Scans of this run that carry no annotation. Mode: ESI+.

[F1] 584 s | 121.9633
m/z	121.0743	121.9664	122.0711	122.0959
RA	14	999	70	241

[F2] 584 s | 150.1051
m/z	82.0651	91.0559	110.0558	117.0393	123.0933	136.1002	148.0867	150.1027
RA	55	58	89	83	49	147	66	999

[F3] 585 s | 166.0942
m/z	84.0450	124.0863	125.0731	148.0851	166.0981
RA	49	711	105	50	999

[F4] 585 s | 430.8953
m/z	90.9763	99.0784	110.0701	135.0056	144.9823	158.9630	160.9672	179.0420	207.0060	210.1160	223.0722	226.9516	227.9554	270.9557	292.1996	295.1125	309.2750	315.9769	316.1164	347.1643	365.1387	389.3129	428.1969	428.2662	428.3046	428.3809	429.2076	429.2863
RA	262	42	68	47	54	201	68	50	40	73	52	999	61	54	50	47	54	52	45	52	125	45	64	57	276	76	80	239

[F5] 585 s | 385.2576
m/z	80.9474	138.0487	148.0048	170.0305	184.1374	184.8879	184.9961	190.1428	191.0190	193.0155	203.1484	215.9911	216.9380	223.1825	227.9380	231.0129	253.1443	255.1181	313.1595	318.1317	324.1238	325.2061	329.1407	340.9485	341.1898	342.2000	383.1933	383.2723
RA	120	97	77	182	77	77	81	112	108	139	139	85	256	85	77	85	77	197	101	143	85	89	108	89	147	120	201	999

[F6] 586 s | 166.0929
m/z	124.0857	125.0875	148.0894	166.0966
RA	868	75	46	999

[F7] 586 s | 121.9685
m/z	94.0641	98.9541	103.9556	107.0591	121.9657
RA	51	40	122	41	999

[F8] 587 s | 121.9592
m/z	107.0555
RA	999

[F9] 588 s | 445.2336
m/z	82.9482	90.9829	101.0721	135.0025	173.8195	179.0653	181.0525	195.9683	197.0618	200.9512	202.9032	213.9691	221.0835	239.1354	263.9613	272.1656	293.1643	308.9568	310.9162	319.1819	331.9480	334.0928	343.1640	353.8918	399.9398	443.2257	443.3335	445.2393
RA	66	89	183	66	89	52	64	162	50	54	50	56	66	50	60	54	71	50	64	60	125	52	50	52	79	60	690	999

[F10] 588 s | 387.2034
m/z	87.0416	98.0594	105.0036	123.0419	137.0605	148.0081	152.0066	169.0498	178.1002	184.8956	190.0197	195.9635	216.9209	218.9215	228.9568	232.0922	255.0999	258.0158	261.1275	283.1501	320.0320	320.9587	339.2316	341.1929	372.1881	385.1818	385.2550	385.2900
RA	101	124	174	147	174	312	170	105	137	188	215	215	193	147	124	101	133	133	105	193	202	124	147	160	133	422	669	999

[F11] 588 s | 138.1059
m/z	80.9496	84.0393	95.0595	97.0659	121.0652	123.0724	138.1029
RA	55	55	55	48	66	52	999

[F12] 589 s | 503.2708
m/z	107.0477	121.1012	123.0804	126.0677	140.0462	162.0735	170.0240	174.0410	206.0967	209.0892	228.9558	231.0501	232.8950	298.9809	335.2528	337.1056	341.0549	341.9153	351.9620	353.2202	365.1409	371.0143	395.2273	400.1273	455.8065	457.2764	501.3465	501.3701
RA	267	238	445	238	257	238	218	218	287	317	435	326	307	336	317	712	257	257	218	238	218	336	317	238	287	603	979	999

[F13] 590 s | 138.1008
m/z	96.0765	109.0794	121.0513	138.1029
RA	26	41	54	999

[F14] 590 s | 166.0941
m/z	81.0432	83.0549	84.0440	107.0518	123.0885	124.0866	125.0676	125.0839	148.0850	149.0910	151.0117	166.0968
RA	33	27	31	25	62	757	46	94	117	25	26	999

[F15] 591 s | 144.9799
m/z	121.9661	123.9652	131.9616	144.9816
RA	999	54	106	239

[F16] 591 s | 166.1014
m/z	83.0599	107.0475	107.0879	108.0626	121.0432	124.0866	125.0765	126.0830	148.0876	149.0757	152.0972	166.0987
RA	104	24	25	42	24	783	141	26	120	26	26	999

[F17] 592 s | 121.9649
m/z	83.0591	95.0636	121.9656
RA	25	31	999

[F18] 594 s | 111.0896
m/z	92.0540	97.0050	98.0083	106.0156	111.0909
RA	113	184	130	105	999

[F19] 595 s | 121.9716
m/z	82.9352	93.0730	95.0584
RA	766	633	999

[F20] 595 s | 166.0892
m/z	83.0611	124.0873	125.0740	148.0873
RA	44	999	65	53

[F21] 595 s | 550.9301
m/z	90.9750	123.0429	168.9605	177.0861	183.1177	186.0037	204.9817	216.9236	226.9539	233.0306	243.9418	295.1454	298.3521	299.9852	339.1243	348.9431	364.9758	368.9457	399.2374	399.9743	419.0010	424.8309	483.9940	507.1028	530.3312	548.3127	548.3415	549.2188
RA	297	337	473	297	337	310	432	581	999	392	432	324	581	337	392	337	446	540	392	364	364	337	337	419	689	351	310	324

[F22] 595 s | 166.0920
m/z	84.0432	84.0794	124.0868	125.0819	148.0851	149.0753
RA	30	33	999	107	92	48

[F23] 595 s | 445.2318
m/z	90.9759	117.9868	123.0523	132.0992	158.9662	159.0847	172.0942	177.0889	182.0565	226.9478	255.0578	259.0300	263.7733	263.9604	287.1094	310.9217	331.9415	337.0956	341.1869	359.0280	389.1678	389.2236	399.2311	442.1762	442.2574	443.2021	443.2856	443.3391
RA	126	79	101	95	246	82	79	91	76	85	136	98	145	107	113	85	126	120	167	85	123	79	202	82	123	104	148	999

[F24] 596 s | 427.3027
m/z	90.9747	119.0866	127.0678	130.9670	147.0122	149.0024	165.0525	171.1406	217.0300	222.9864	223.0937	223.8928	226.9593	233.0208	235.1390	250.1029	255.1226	256.1660	279.1293	291.1001	315.1093	362.9197	424.4517	425.1049	425.1407	425.2485	425.3459	427.3050
RA	164	47	65	57	72	47	51	57	59	78	49	45	88	47	53	49	53	59	53	90	59	61	49	53	76	111	78	999

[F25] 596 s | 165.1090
m/z	82.0669	83.0617	84.0437	95.0628	107.0590	123.0785	124.0636	124.0862	125.0831	148.0854	149.0721	149.0924	165.1102
RA	43	110	73	34	65	37	31	999	139	253	77	56	672

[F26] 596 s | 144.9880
m/z	121.9657	123.9635	131.9619
RA	999	31	107

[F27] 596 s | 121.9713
m/z	82.0529
RA	999

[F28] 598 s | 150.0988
m/z	82.9475	91.0546	92.0562	105.0312	110.0589	133.0762	136.0989	150.0998
RA	46	55	73	136	67	99	49	999

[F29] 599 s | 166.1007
m/z	83.0611	107.0616	120.9654	124.0868	125.0827	126.0778	137.1071	148.0839	149.0855	151.0105	166.0971
RA	37	36	18	570	93	26	19	39	18	25	999

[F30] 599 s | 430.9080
m/z	90.9068	90.9759	158.9651	173.0615	179.0927	195.9650	212.1014	226.9508	231.9522	234.0123	235.9442	236.0424	264.0557	283.1017	299.0045	311.2907	312.2996	315.9611	319.1422	361.1721	365.1444	366.1318	427.3000	428.3062	429.0237	429.1265	429.2762	429.3112
RA	68	294	158	62	74	84	74	999	124	65	84	68	80	87	59	71	62	118	74	74	108	62	74	161	96	62	269	356

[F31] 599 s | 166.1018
m/z	83.0590	84.0458	107.0601	123.0927	124.0614	124.0873	125.0782	125.1067	126.0943	148.0856	149.0755	151.0126
RA	60	125	57	40	40	999	158	43	33	117	76	39

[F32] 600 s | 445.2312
m/z	90.9768	101.0735	106.9495	135.0059	158.9657	190.0155	195.9691	259.0303	263.9529	264.9301	308.9554	312.1820	315.0883	326.1258	331.9434	342.1916	343.1613	389.1674	391.1765	399.2322	401.9841	402.8958	426.3237	442.1689	443.2202	443.3343	443.5417	445.2344
RA	79	45	36	47	53	33	53	37	136	48	32	51	32	43	124	37	49	68	39	87	49	39	45	36	87	462	33	999

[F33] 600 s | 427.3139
m/z	90.9776	91.9742	101.0755	121.0903	150.9970	157.0844	158.9521	190.0336	201.9778	216.9521	217.0414	223.0353	226.9517	237.1070	241.0232	255.0940	276.0302	289.0410	295.1608	313.1750	360.2084	365.2000	393.2701	404.0150	425.2137	425.2572	425.2846	425.3633
RA	671	240	184	240	232	192	184	312	248	240	264	224	999	200	216	184	232	192	264	304	192	192	224	280	448	384	248	296

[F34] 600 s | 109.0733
m/z	108.0556	108.0808	109.0768
RA	38	207	999

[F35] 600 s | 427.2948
m/z	90.9754	105.0043	108.9856	113.0695	121.0739	156.0150	158.9457	158.9626	173.0573	175.0320	213.0599	226.9446	252.0453	256.9707	276.7672	281.1108	286.9900	289.1376	295.1408	301.1569	350.1618	353.1496	371.1614	374.2871	384.9014	401.8265	425.2101	425.2496
RA	836	250	211	288	278	278	211	375	211	221	327	999	221	231	211	278	259	288	231	231	240	240	221	327	240	509	442	375

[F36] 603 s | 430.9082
m/z	80.9494	90.9773	158.9649	195.9688	198.9840	226.9498	231.0417	235.0294	261.0515	296.9656	297.0466	304.9909	311.2945	315.9765	316.9449	318.1788	360.9568	361.1648	364.2111	365.1405	366.1284	373.1832	384.9970	428.3105	428.4738	429.1179	429.2790	429.3247
RA	51	268	231	94	48	999	48	43	43	46	35	49	35	48	38	35	41	38	37	102	37	33	33	245	59	33	263	183

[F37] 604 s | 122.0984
m/z	82.0622	106.0655	107.0599	122.0962
RA	94	88	64	999

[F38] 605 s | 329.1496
m/z	82.0747	87.9803	90.9779	92.9787	109.0650	132.9835	137.0592	149.0583	158.9594	164.9187	166.1028	181.0848	183.0628	184.0858	191.0661	191.9018	192.0175	203.0890	208.1248	270.2732	283.1564	284.9123	287.0438	306.0051	310.1782	327.1250	327.1740	327.2041
RA	279	516	999	269	258	365	247	967	978	226	344	215	247	279	269	236	226	290	269	311	419	333	258	505	311	215	226	247

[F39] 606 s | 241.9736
m/z	90.9732	99.1222	107.9639	125.9763	160.0848	172.9790	175.9575	177.0205	185.0997	198.9552	201.0636	226.0882	240.1071
RA	827	862	551	758	551	827	999	586	586	827	793	654	620

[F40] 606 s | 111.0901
m/z	100.9509	111.0924
RA	34	999

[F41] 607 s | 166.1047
m/z	82.0608	83.0614	84.0468	85.0399	108.0677	124.0856	125.0863	148.0870	149.0775
RA	36	72	83	38	47	999	166	157	74

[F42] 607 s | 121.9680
m/z	120.0796	121.9659
RA	30	999

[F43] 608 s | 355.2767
m/z	80.9448	82.9411	135.0010	148.9359	158.9615	183.0623	201.0895	207.0790	211.0450	215.1202	216.9241	217.0338	219.0207	223.1010	226.9409	242.0259	268.1566	271.9429	286.9922	288.1472	289.1660	295.1728	296.1497	337.2036	353.1870	353.2214	353.2613	355.2795
RA	42	94	53	51	68	121	51	49	42	68	42	62	117	57	51	53	66	68	60	53	53	51	55	47	53	60	60	999

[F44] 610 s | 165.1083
m/z	83.0589	107.0234	122.0964	123.0927	124.0869	125.0360	125.0841	136.1003	148.0876	149.0749	165.1111
RA	147	38	39	113	999	50	193	38	489	67	553

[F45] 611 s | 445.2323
m/z	100.1122	107.9662	158.9369	162.0479	166.0890	171.0329	179.0678	195.9701	223.9519	226.2406	226.9458	238.9472	240.9584	255.0352	255.1207	263.9571	267.1172	276.0384	306.8970	329.9658	331.9433	333.1073	389.1667	399.2356	399.9452	443.2299	443.3320	445.2361
RA	43	46	47	40	41	40	101	59	33	46	34	39	44	34	36	40	36	36	39	37	120	61	63	141	49	53	249	999

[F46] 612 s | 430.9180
m/z	87.9780	90.9783	139.0710	158.9637	167.0608	170.0248	219.0572	226.9497	231.1329	238.9557	240.9942	247.1653	263.0078	276.9805	283.0160	294.9431	295.8922	303.3204	304.9866	311.2957	360.9803	361.1626	365.1255	410.9980	427.3075	428.3078	429.2759	429.3212
RA	69	258	40	179	42	60	47	999	44	62	40	46	58	49	46	97	40	53	44	130	51	46	84	60	46	208	437	186

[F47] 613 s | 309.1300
m/z	81.0730	87.9789	118.0608	152.9623	168.0420	169.0837	195.9635	201.0220	203.0072	212.1231	228.1255	234.1586	237.0254	240.9581	241.0544	250.1340	251.0046	253.1078	255.1576	259.0007	263.9482	270.2857	283.0826	283.9855	285.0609	302.6930	307.1530	309.1312
RA	73	98	73	73	60	54	130	85	76	89	92	79	63	79	73	66	60	57	114	66	79	142	82	76	70	117	149	999

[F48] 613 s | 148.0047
m/z	123.9641	124.9665	133.9596
RA	999	48	104

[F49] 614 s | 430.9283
m/z	83.0081	90.9781	158.9646	159.9400	159.9693	170.0310	181.0825	184.8884	226.9521	227.9588	229.0028	235.0383	235.9650	241.9805	261.1474	283.9605	284.9067	303.0209	319.0385	322.9586	362.9273	363.1307	365.1328	366.1409	382.0214	428.1765	428.3030	429.2892
RA	42	269	249	36	69	42	42	86	999	76	38	67	44	58	49	51	36	38	40	55	84	53	129	42	60	58	308	488

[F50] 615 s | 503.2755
m/z	88.0511	101.0677	132.9887	173.0150	187.0565	192.0744	198.0281	231.0539	233.0265	238.1113	255.0026	298.9761	321.8662	337.1012	364.7612	365.1363	371.1736	378.1091	399.2343	412.0529	416.9693	437.2437	457.2741	458.2894	461.0362	500.3745	501.3187	501.3760
RA	487	410	666	295	307	525	397	333	487	371	282	320	320	743	346	999	320	397	295	307	295	384	845	474	295	320	871	512

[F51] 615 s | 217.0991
m/z	80.9475	82.9378	87.9754	90.9752	125.0855	134.0695	137.0988	148.9375	149.0845	150.0720	155.0549	159.0510	162.1295	176.1016	177.1151	188.1190	191.1431	199.1268	201.0993
RA	999	95	104	298	124	91	95	75	95	128	79	104	87	120	70	104	108	83	116

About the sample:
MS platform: impact
Sample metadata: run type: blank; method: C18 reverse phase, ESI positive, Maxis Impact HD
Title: Malawi Legume Study
Repository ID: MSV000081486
